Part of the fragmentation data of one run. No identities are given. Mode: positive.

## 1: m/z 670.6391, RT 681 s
x: [158.9593,169.0921,173.1677,197.9763,226.9553,253.0666,265.9720,315.1631,362.9249,390.3190,396.9066,401.9413,469.9270,542.2706,546.2947,551.3328,572.8353,606.4993,641.8905,667.4033,667.4606,668.4041]
y: [39,24,24,40,39,26,22,25,26,22,25,55,25,22,27,23,22,24,25,62,38,100]

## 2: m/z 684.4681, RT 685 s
x: [142.0525,148.9271,158.9799,184.0946,186.0758,190.1414,205.1497,226.9485,277.0413,277.1671,346.7858,401.9477,457.2739,577.1805,613.7764,615.3547,621.0233,621.5886,672.1841,680.4103,681.4981,681.5756]
y: [86,76,85,83,79,68,72,71,76,76,68,72,86,68,86,78,94,69,86,100,78,75]

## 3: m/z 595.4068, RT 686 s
x: [173.0784,186.0894,199.0971,218.1054,226.9524,257.1048,268.3063,280.0695,388.8420,391.9120,460.4531,512.3224,519.3396,525.3006,527.2878,547.2755,564.9434,590.3548,592.6202,593.1725,593.2548,593.3372]
y: [37,40,60,39,47,45,55,39,39,44,50,47,43,100,40,43,52,49,48,50,44,48]

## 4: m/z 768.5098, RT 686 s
x: [133.0977,146.9798,165.0930,170.9831,184.0715,226.9553,387.2862,399.2559,413.2048,495.4313,498.8937,517.4192,565.5961,612.8994,634.8926,641.4229,700.4907,701.5028,738.9621,765.5227,766.5196,766.5625]
y: [25,100,26,25,52,37,25,24,33,37,24,41,24,26,37,31,81,37,26,39,40,29]

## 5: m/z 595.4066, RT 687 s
x: [111.0407,129.9878,163.1205,171.0690,203.9235,212.1645,248.0311,257.0985,303.7980,349.1425,362.9186,390.9871,426.8767,429.1981,454.1143,459.8984,513.2191,525.2856,526.2808,571.7115,593.3932,593.4646]
y: [23,27,21,21,25,24,19,20,28,19,25,21,24,19,27,21,20,100,22,25,35,20]

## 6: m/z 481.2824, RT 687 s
x: [110.9695,122.0998,162.0804,165.0139,167.9969,171.0612,222.9001,271.0769,297.1595,305.1531,312.0648,387.4312,389.6979,397.1480,415.9724,433.3047,435.7308,439.1344,441.2940,442.2944,479.2960,479.7814]
y: [50,42,38,44,37,37,40,34,43,35,33,39,58,40,35,45,37,44,100,46,34,42]

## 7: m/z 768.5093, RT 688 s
x: [146.9780,184.0711,226.9509,227.9601,362.9308,413.2299,414.9383,430.9261,495.4409,498.9012,517.4221,518.4209,566.8830,593.4602,596.0883,625.5085,641.4255,700.4879,701.4936,749.5295,764.5198,766.5391]
y: [43,48,49,17,27,18,18,20,36,21,29,26,27,17,17,17,34,100,20,17,25,55]

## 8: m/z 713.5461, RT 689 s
x: [146.9792,162.9529,183.1727,184.0751,252.2664,297.2900,333.1265,401.9600,407.2061,407.3145,463.0441,471.9136,598.4612,620.9941,647.5985,648.4189,649.4173,682.4103,700.4867,710.4343,711.4286,711.9729]
y: [57,19,24,38,23,22,21,21,23,20,20,26,21,24,22,21,21,21,32,25,100,19]

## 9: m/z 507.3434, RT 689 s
x: [129.9878,136.1447,158.8697,178.1085,183.1000,208.0466,289.0941,299.9854,304.9751,379.2593,428.1273,437.2308,438.2322,439.1680,441.2885,451.7900,469.3643,504.3164,504.8214,505.3000,505.3309,505.3900]
y: [50,49,49,45,54,49,45,45,49,54,49,100,50,52,67,49,76,45,68,65,75,65]

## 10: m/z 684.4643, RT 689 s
x: [184.0708,185.0772,221.1482,238.1492,264.2679,268.3000,287.1389,296.6900,305.1485,413.0117,415.2546,503.3161,528.5890,597.3132,613.3285,619.5263,640.4192,641.8901,670.6072,681.3939,682.4306,682.4764]
y: [98,49,58,50,95,64,53,57,60,80,50,66,52,72,52,79,52,49,50,100,76,56]

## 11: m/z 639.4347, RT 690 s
x: [156.0808,199.1559,214.1189,264.2590,268.9583,283.2512,340.0095,366.3677,369.0954,501.8926,543.8972,551.3644,569.3077,570.2911,573.3104,573.3532,573.3889,585.8444,629.8292,631.4479,637.3687,637.4220]
y: [42,43,39,44,38,38,61,48,66,47,44,41,100,42,42,45,40,40,41,41,44,67]

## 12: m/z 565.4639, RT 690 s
x: [116.0154,158.9606,173.1281,174.9127,189.2258,226.9522,252.2660,280.2731,282.2763,317.1316,320.0292,349.2313,362.9260,377.0805,406.3507,407.3529,430.9117,463.7800,547.3422,562.3977,563.4332,563.5234]
y: [27,33,26,26,24,79,27,44,29,28,25,24,100,28,72,27,77,31,24,78,28,45]

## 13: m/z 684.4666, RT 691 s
x: [165.0904,184.0714,185.0756,186.0804,265.1414,270.2028,277.1272,328.1303,343.2270,362.3764,368.8700,469.3148,580.3629,613.3430,614.4366,617.4238,680.5129,681.3522,681.4147,681.5214,682.5096,682.8875]
y: [52,97,100,53,65,55,58,63,59,58,56,59,74,63,60,79,91,59,64,66,70,59]

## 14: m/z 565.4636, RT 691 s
x: [113.0496,158.9664,167.0876,181.1639,211.1020,226.9518,275.2756,280.2624,282.2740,283.2813,294.9437,362.9257,379.2986,406.3479,407.3589,430.9151,522.5541,562.3294,562.5182,563.3291,563.3967,563.5228]
y: [32,51,25,23,25,55,24,58,72,23,25,35,26,96,26,73,27,31,100,34,43,54]

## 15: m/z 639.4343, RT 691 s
x: [163.0746,165.0111,187.1165,214.1277,226.2569,226.9548,227.2035,227.9568,238.2440,261.1494,264.2641,268.2930,300.8919,430.9098,521.3177,569.3173,570.3115,573.4103,618.6453,636.4620,637.4102,637.4709]
y: [31,33,31,34,31,32,31,51,30,38,41,31,32,32,31,44,100,36,38,34,42,63]

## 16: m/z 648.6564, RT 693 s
x: [224.8171,252.2666,253.2703,264.2683,265.2711,266.2773,282.2780,283.2850,449.2373,489.8391,612.6087,613.3875,613.6149,630.6198,631.6232,632.6274,633.6187,644.5918,645.3865,645.5052,645.5991,646.6082]
y: [3,11,6,83,24,4,14,4,5,3,8,3,10,100,63,19,4,5,6,4,10,5]

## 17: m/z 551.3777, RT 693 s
x: [108.0817,147.1191,186.0868,213.1045,215.0898,271.1589,278.2827,339.2217,390.4131,400.2625,425.2219,464.7023,480.2392,481.2623,516.4697,527.1308,533.3198,534.4809,534.7358,548.3641,548.5409,549.3234]
y: [63,53,100,49,65,59,63,59,52,66,100,49,52,93,56,63,59,54,55,53,51,57]

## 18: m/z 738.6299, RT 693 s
x: [146.9826,158.9625,184.0731,185.0791,226.9538,402.8099,438.8595,469.9317,527.2542,670.4989,670.6115,671.6174,672.6155,696.4357,697.5387,700.4910,701.4860,702.4940,713.4440,735.4723,735.5616,736.5380]
y: [15,10,17,11,9,10,10,18,10,14,100,55,21,9,10,10,9,9,11,11,20,9]

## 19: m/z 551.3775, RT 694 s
x: [107.0914,122.1000,213.1396,268.2221,282.2718,287.1393,310.3176,379.2365,390.4097,424.2426,438.4101,450.3878,459.2722,463.5500,469.4885,481.2592,505.4257,507.3015,534.5317,536.5508,547.9145,549.3429]
y: [43,44,46,46,44,60,78,53,47,51,56,45,58,50,53,100,46,57,63,45,67,61]

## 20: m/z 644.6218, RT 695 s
x: [122.0978,143.0933,252.2704,264.2677,265.2728,282.2789,283.2635,349.1691,408.2190,437.2404,469.9283,519.1730,574.5017,579.3346,585.6342,612.6147,630.6188,631.6321,640.4050,641.4767,642.4255,642.8993]
y: [8,8,16,100,11,27,12,8,8,8,10,8,15,12,8,21,87,16,8,14,8,8]

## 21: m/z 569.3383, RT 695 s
x: [186.0925,204.0546,226.9528,257.1404,257.9258,290.2864,292.3067,317.2884,362.9274,385.2225,417.9312,430.9149,431.8945,439.8526,464.7544,484.1981,498.2415,566.3262,566.4431,566.6151,567.3118,567.5140]
y: [53,40,92,43,35,44,37,36,56,35,42,100,35,37,35,41,43,44,41,50,65,35]

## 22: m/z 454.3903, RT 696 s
x: [175.0236,204.1796,208.9517,241.1492,267.1447,281.1131,315.1232,317.9123,326.0587,329.1230,349.1839,350.3789,354.1383,362.3773,369.1537,389.1802,408.3718,409.3491,413.1698,439.3644,451.2090,452.2642]
y: [61,52,57,59,63,58,54,61,63,59,58,100,64,57,55,61,51,55,52,55,84,54]

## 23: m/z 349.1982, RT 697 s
x: [123.9290,129.9243,151.1080,156.9571,213.0608,216.9259,222.1196,243.8938,276.1282,323.9632,325.1715,347.0379,347.1312,347.2974]
y: [20,17,17,25,25,30,22,21,19,19,21,21,100,39]

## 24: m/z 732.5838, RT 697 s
x: [102.9203,125.0063,166.0659,184.0731,185.0819,216.9199,350.1879,356.1549,422.8744,545.4464,594.2731,618.1613,700.4880,701.4950,716.1459,728.4675,728.5220,728.5829,729.4708,729.5193,729.5767,730.5182]
y: [6,8,8,100,13,8,6,6,8,7,7,6,7,10,7,7,13,9,12,18,10,11]

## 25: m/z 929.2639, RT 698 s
x: [146.9837,226.9533,322.0793,355.0768,356.0670,372.1013,373.1141,447.1208,448.1226,548.3141,593.4653,597.0116,641.4194,668.4471,700.4808,726.5067,794.4908,795.4899,796.4907,815.9736,859.5413,926.2776]
y: [41,100,37,91,94,95,62,61,46,37,41,40,37,38,56,38,74,49,37,37,46,39]

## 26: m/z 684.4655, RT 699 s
x: [171.1131,184.0723,186.0756,217.1367,269.2193,306.8638,364.1813,390.9237,399.2357,430.9759,508.9189,566.8975,614.0125,614.3640,632.2630,670.9668,680.5128,681.4462,681.5159,681.5743,682.4160,682.5079]
y: [56,49,48,45,50,45,55,57,43,57,43,50,50,60,56,50,86,62,100,56,50,60]

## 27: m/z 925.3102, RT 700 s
x: [147.0657,225.0416,266.9988,281.0504,285.0087,287.0102,297.0805,341.0150,355.0675,356.0680,357.0710,359.0307,371.1017,372.0963,373.1010,429.0846,445.1195,446.1176,726.4967,890.2340,891.2422,922.0151]
y: [18,17,43,18,19,17,25,30,100,29,23,26,71,21,17,31,67,22,17,16,17,35]

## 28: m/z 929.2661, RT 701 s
x: [146.9850,226.9506,281.0570,341.0192,355.0665,356.0707,357.0681,359.0264,361.0246,371.1007,372.0991,373.0974,430.0930,431.0858,447.1174,591.4194,667.4240,794.4933,859.5599,925.2681,926.2598,927.5790]
y: [40,46,31,30,100,74,51,27,30,48,66,43,27,55,26,27,32,34,38,37,73,26]

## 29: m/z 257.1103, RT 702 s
x: [120.9855,152.0558,153.1248,185.0377,187.0512,239.1477,253.2181,255.1580]
y: [94,76,74,100,74,65,91,80]

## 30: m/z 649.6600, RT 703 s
x: [129.9876,180.1692,205.1097,207.1377,211.2062,217.1035,252.2702,264.0865,264.2667,265.2732,266.2830,282.2788,511.2105,583.3047,612.6063,630.6179,631.6190,632.6169,645.5907,646.5935,647.4792,648.0736]
y: [6,5,5,7,6,12,19,6,100,32,5,11,6,8,6,75,40,6,5,9,6,6]

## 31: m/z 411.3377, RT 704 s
x: [140.8576,174.0876,231.0886,231.2489,242.0331,268.2982,271.1555,272.0801,292.7655,315.8966,328.2099,332.1248,338.3427,345.1633,370.2739,371.1558,392.1956,393.2246,397.2866,409.1861,409.2144,409.2507]
y: [49,61,44,52,60,41,55,49,53,50,49,46,41,51,38,39,60,44,42,42,100,45]

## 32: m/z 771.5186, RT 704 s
x: [146.9820,147.0707,184.0713,254.0674,353.1986,430.9156,459.3224,463.2192,468.9488,571.5045,641.4218,700.4814,701.4371,701.4994,702.5651,708.3830,762.4385,764.2084,767.4651,768.4671,769.1883,769.4824]
y: [100,18,35,25,20,19,19,19,22,25,31,78,22,77,24,22,24,26,25,58,26,28]

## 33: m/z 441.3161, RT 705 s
x: [139.0713,165.0932,173.0289,175.0446,175.0656,239.1605,252.8831,264.8602,269.2558,307.2967,310.9029,315.1608,333.2175,337.1987,373.1626,399.2913,407.2224,425.2099,430.1924,438.1973,439.2358,439.7646]
y: [26,26,28,26,33,31,28,25,28,27,27,30,32,32,26,27,30,28,40,26,100,28]

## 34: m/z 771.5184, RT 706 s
x: [109.1018,122.0940,123.1007,146.9837,184.0822,195.0033,362.9720,393.2142,455.2856,495.4401,496.4417,517.4174,593.4567,617.2372,641.4146,699.5740,700.4846,701.4972,702.4904,726.5069,767.5217,768.4867]
y: [34,57,45,66,40,44,47,41,37,71,52,84,44,41,53,38,44,100,47,34,47,38]

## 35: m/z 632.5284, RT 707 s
x: [129.0709,158.9626,213.0785,223.1440,226.9531,236.2327,264.2700,289.9440,295.0135,316.0421,345.1027,362.9261,430.9092,430.9769,450.2229,560.2302,565.5876,583.1907,586.4960,587.9471,618.4291,630.5253]
y: [36,67,33,33,86,33,87,33,33,39,31,67,100,42,42,33,32,32,35,33,33,43]

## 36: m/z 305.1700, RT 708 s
x: [142.9410,158.1411,160.9681,209.0784,226.9553,236.9077,241.0720,263.1214,265.0904,275.0388,276.0428,278.2353,281.0832,290.2220,300.1168,301.3139,303.0674,303.1084,303.1495]
y: [51,42,30,31,28,37,38,32,26,37,30,33,36,31,36,27,30,100,56]

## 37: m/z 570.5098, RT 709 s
x: [157.0845,158.9667,160.9656,226.9514,254.2836,259.0421,266.2805,273.2239,277.0287,349.1803,362.9288,367.0278,430.9036,470.2044,482.2049,497.1585,504.2858,507.8035,567.4204,567.6184,568.3309,568.6512]
y: [60,57,55,87,100,54,91,60,72,54,99,65,68,68,65,63,55,59,68,78,56,70]

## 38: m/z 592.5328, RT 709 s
x: [122.1088,149.0999,183.1272,250.2532,265.9657,266.2838,278.9492,315.1128,356.0842,357.0647,381.1451,407.1746,422.1611,446.4866,523.2910,525.2866,549.4104,560.3058,570.4004,589.4398,590.4132,590.6102]
y: [22,22,26,26,24,22,29,25,23,23,22,23,23,23,23,100,29,23,34,22,42,28]

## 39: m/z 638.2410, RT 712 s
x: [158.9701,171.0068,226.9502,264.2750,265.2716,283.2649,284.2707,311.2986,316.1623,327.1408,336.9248,337.1440,362.9214,365.3334,513.2738,565.2800,569.0087,569.3163,574.5245,618.6121,635.9266,636.1305]
y: [37,32,100,34,33,31,33,32,37,33,36,36,67,32,40,32,35,47,47,46,34,38]

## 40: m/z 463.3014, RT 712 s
x: [149.0244,155.1803,185.1085,188.0979,214.8449,249.1261,265.9558,266.0174,290.6830,342.2738,357.2148,373.2126,377.8235,391.1607,393.2134,404.0890,419.2334,419.3149,421.6974,452.3021,461.1840,463.3017]
y: [15,9,6,7,7,6,9,6,6,8,6,7,6,7,17,6,6,13,6,8,13,100]

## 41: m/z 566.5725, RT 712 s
x: [148.8885,158.9633,189.1608,226.9500,257.0988,266.2966,271.0838,286.2868,353.2328,362.9262,430.9129,498.9253,500.9270,519.4603,526.9531,530.3105,531.5391,548.5393,563.3394,563.4789,564.5014,564.5315]
y: [26,65,29,74,26,42,25,25,27,48,100,26,26,25,28,28,26,62,45,25,35,39]

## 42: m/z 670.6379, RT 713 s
x: [129.9836,191.9266,195.8603,197.9736,255.1571,265.2675,265.9600,295.0892,362.9230,396.9272,430.9166,441.1517,503.2683,539.2507,604.6092,606.4810,610.2054,613.5025,667.4092,668.4106,668.5715,668.6202]
y: [40,24,25,24,24,21,27,21,36,22,23,22,22,23,23,21,24,27,100,73,24,40]

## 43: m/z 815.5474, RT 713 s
x: [118.9767,146.9820,158.9629,173.0738,184.0719,209.0483,216.9266,217.1024,226.9498,239.9677,242.7494,257.0961,295.1917,343.2210,386.1802,627.9559,681.1082,683.4258,685.9871,744.5129,794.4860,800.9631]
y: [38,58,32,33,74,35,38,37,100,33,35,36,39,41,34,32,35,32,33,32,40,36]

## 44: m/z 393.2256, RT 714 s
x: [130.9904,158.9629,226.9496,243.1184,259.1225,288.1586,296.7798,297.3456,305.7751,326.9039,335.2768,344.3350,347.3206,352.2245,377.8705,390.1822,390.2451,390.3905,391.1613,391.1967,391.2440,391.3384]
y: [75,60,69,59,51,65,78,88,51,74,82,56,100,65,57,65,54,60,65,59,72,60]

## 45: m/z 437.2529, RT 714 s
x: [133.1050,136.9005,148.8548,149.0417,155.1433,229.0795,251.7964,255.0109,290.8666,303.1473,342.0720,342.2265,367.1540,371.1675,382.9926,404.2377,434.2119,435.1782,435.2062,435.3459]
y: [63,68,75,57,72,57,48,71,68,67,69,47,73,87,53,55,64,71,45,100]

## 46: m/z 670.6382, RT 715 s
x: [156.9900,184.0764,198.1164,226.9526,265.9606,282.2822,309.2814,337.1993,361.2010,388.2511,388.2921,401.2552,423.5140,470.9385,533.4707,599.5096,603.5314,605.6060,667.3053,667.4061,667.5212,668.4031]
y: [36,49,41,64,55,53,39,44,45,36,36,44,41,36,55,45,48,38,54,100,44,76]

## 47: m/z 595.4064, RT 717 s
x: [171.0548,173.0789,185.0870,262.2541,266.2773,304.2600,356.2044,389.2236,391.8972,392.2162,430.9236,461.3896,496.3783,500.9364,506.3969,509.2805,525.2852,526.2844,527.3008,551.3242,579.3635,592.3663]
y: [28,30,27,28,33,29,29,27,31,31,27,28,30,28,31,34,100,39,41,36,29,35]

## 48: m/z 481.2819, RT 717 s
x: [132.0329,145.1569,189.0133,192.9171,213.0642,267.1383,276.1751,282.0447,308.7776,355.2139,381.3433,412.1783,416.2776,440.3953,441.3062,442.3443,447.1974,452.8994,475.3001,478.2364,479.2450,479.4339]
y: [29,23,27,29,23,25,31,26,21,28,26,25,29,29,100,27,34,34,29,25,38,28]

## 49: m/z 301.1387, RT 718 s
x: [105.1098,133.0934,165.0065,177.1092,184.7894,197.0424,212.0664,231.0826,269.0537,270.0074,282.2738,283.1751,284.2891,287.3181,299.1079,299.3488]
y: [43,40,35,49,36,100,45,50,41,40,45,44,48,54,56,44]

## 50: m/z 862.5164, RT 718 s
x: [146.9837,158.9615,197.1514,250.2517,413.2224,413.2382,521.4654,522.4566,543.4468,544.4504,545.4307,551.5250,667.4371,694.7264,726.5052,776.5184,794.4941,858.5828,859.5402,859.9417,860.4551,860.5443]
y: [50,9,10,9,10,9,29,18,11,13,9,11,24,9,34,10,25,12,100,11,10,35]

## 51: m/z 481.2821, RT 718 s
x: [142.1715,165.0910,166.0868,184.1059,188.0982,193.2186,218.1031,239.0193,247.2146,287.1530,301.0000,351.1089,399.2133,400.4665,431.8576,433.3464,441.2966,442.2986,478.7766,479.2085,479.2531,479.3036]
y: [39,38,38,39,36,34,37,39,36,35,38,40,46,35,40,44,100,64,53,35,34,50]

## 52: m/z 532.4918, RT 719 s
x: [140.0469,158.9653,173.0816,246.2053,269.0147,273.0630,317.0832,327.2276,362.9574,363.1634,395.3155,450.3755,497.3364,512.4861,517.2983,518.4936,529.3441,529.4183,529.5018,529.8228,530.3194,530.3995]
y: [34,26,28,31,33,31,36,25,27,28,29,25,38,30,30,29,38,26,28,100,86,27]

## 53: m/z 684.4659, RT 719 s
x: [129.0711,133.0866,135.0076,136.0220,173.0837,184.0720,185.0763,185.1098,267.1645,272.9249,537.1642,598.3360,613.3465,614.3585,615.3219,639.2833,648.9523,674.1578,681.2273,681.4111,681.4963,682.4637]
y: [40,43,52,56,57,100,42,52,46,48,50,43,48,41,51,41,53,41,52,60,49,46]

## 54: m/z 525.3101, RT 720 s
x: [120.9835,139.0338,211.0591,216.9202,230.1039,235.1195,253.2438,282.2816,298.3476,455.2549,455.9565,502.7585,506.4857,521.3551,522.3179,522.6009,523.2238,523.2617,523.3682,523.4412,523.5853,523.6203]
y: [70,73,72,72,77,89,77,72,70,83,78,92,73,84,89,86,86,92,86,77,83,100]

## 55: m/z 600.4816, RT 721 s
x: [158.9583,197.9759,227.9511,245.1039,271.0770,276.1447,320.2622,336.3295,351.2162,362.9200,410.0291,417.1377,469.0826,509.5705,512.1831,532.4696,533.4707,534.4763,564.8348,597.5049,598.3820,598.4659]
y: [6,5,6,6,5,5,9,7,5,8,6,6,6,7,6,100,30,14,8,7,6,7]

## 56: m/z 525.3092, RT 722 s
x: [141.0513,221.1363,239.0864,248.2222,253.0695,327.2052,381.1444,381.3231,393.1182,397.2234,416.2686,421.3252,460.0051,473.0941,522.3209,522.4819,522.5274,522.6119,523.1643,523.3541,523.4531,523.6007]
y: [45,37,35,43,40,45,39,44,41,41,43,36,46,42,40,40,40,38,36,45,42,100]

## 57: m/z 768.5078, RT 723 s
x: [133.0863,146.9798,158.9732,184.2378,190.1634,205.0103,218.2524,226.9521,257.1177,304.9817,362.9301,383.2525,495.4412,496.4434,498.9052,566.8734,634.5122,634.8897,684.4333,700.4884,701.5851,726.5045]
y: [25,73,28,26,24,27,23,100,26,23,39,31,41,26,31,40,56,37,26,46,28,34]

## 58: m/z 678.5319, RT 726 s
x: [155.8549,176.1569,180.0065,184.0163,184.0723,185.0736,186.0867,263.1984,396.3118,520.8460,571.3053,587.9125,608.4996,609.5027,609.5831,610.5042,611.5262,613.3329,617.6370,632.4037,645.8981,675.4067]
y: [5,5,6,5,64,11,5,5,5,5,6,5,100,51,5,25,6,9,5,5,5,6]

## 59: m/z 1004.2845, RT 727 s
x: [146.9824,197.9762,200.9515,225.0396,226.9501,265.9614,267.0021,299.0855,355.0690,356.0712,357.0638,371.0977,372.1048,429.0826,445.1193,446.1167,520.1285,558.4863,620.4706,728.5175,802.5437,1001.3062]
y: [49,40,59,49,100,48,52,53,62,55,77,47,53,43,84,52,40,63,52,48,46,54]

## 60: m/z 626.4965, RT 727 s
x: [115.8914,178.1590,215.0548,226.9589,289.0976,295.1911,296.3339,351.3656,370.1518,393.7499,444.9698,515.7104,558.4836,559.3262,559.4880,560.4882,562.2319,571.3648,623.2889,623.3810,623.5054,624.3763]
y: [5,5,7,6,6,6,7,6,5,7,5,8,100,6,54,13,5,8,5,12,7,20]

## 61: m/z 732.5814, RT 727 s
x: [104.1065,124.9945,145.8502,147.1216,184.0722,185.0720,226.9427,364.2921,373.2279,508.0765,517.4785,524.4578,558.4805,661.4584,683.4607,728.4537,728.5195,729.4316,729.4785,729.5114,729.5881,729.6611]
y: [11,11,10,11,100,17,13,11,11,11,11,10,16,10,11,19,30,15,20,29,15,10]

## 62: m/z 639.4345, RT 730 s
x: [133.1117,155.0663,165.0933,227.9514,271.1494,345.2247,347.2237,363.3854,375.2024,440.9421,569.3265,570.3203,572.3452,573.2880,576.8995,589.3904,591.3094,618.3946,636.5266,637.1933,637.3708,637.4081]
y: [75,59,52,49,54,66,61,60,96,57,85,60,63,54,54,62,52,58,100,53,90,56]

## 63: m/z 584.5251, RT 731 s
x: [157.1018,158.9650,178.9937,264.2635,265.2936,275.0550,282.2803,331.1650,382.2018,395.1367,440.4531,491.9902,513.2285,518.4744,537.5283,551.3279,568.5064,568.6098,581.2620,581.3719,582.0521,582.2946]
y: [51,53,89,46,53,49,74,47,48,47,47,46,48,54,53,53,100,66,52,64,52,59]

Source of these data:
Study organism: Homo sapiens
Acquired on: maXis
Study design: Tandem MS dataset of lung samples from cystic fibrosis patients, extracted with ethyl acetate or methanol. The design compares the two extraction solvents across samples.
Preparation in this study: Samples extracted with ethyl acetate or methanol; analysed by LC-MS/MS on a maXis qTOF instrument.
Run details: extract: methanol; clinical group: cystic fibrosis
Study: Lung cysticFibrosis tandemMS
MassIVE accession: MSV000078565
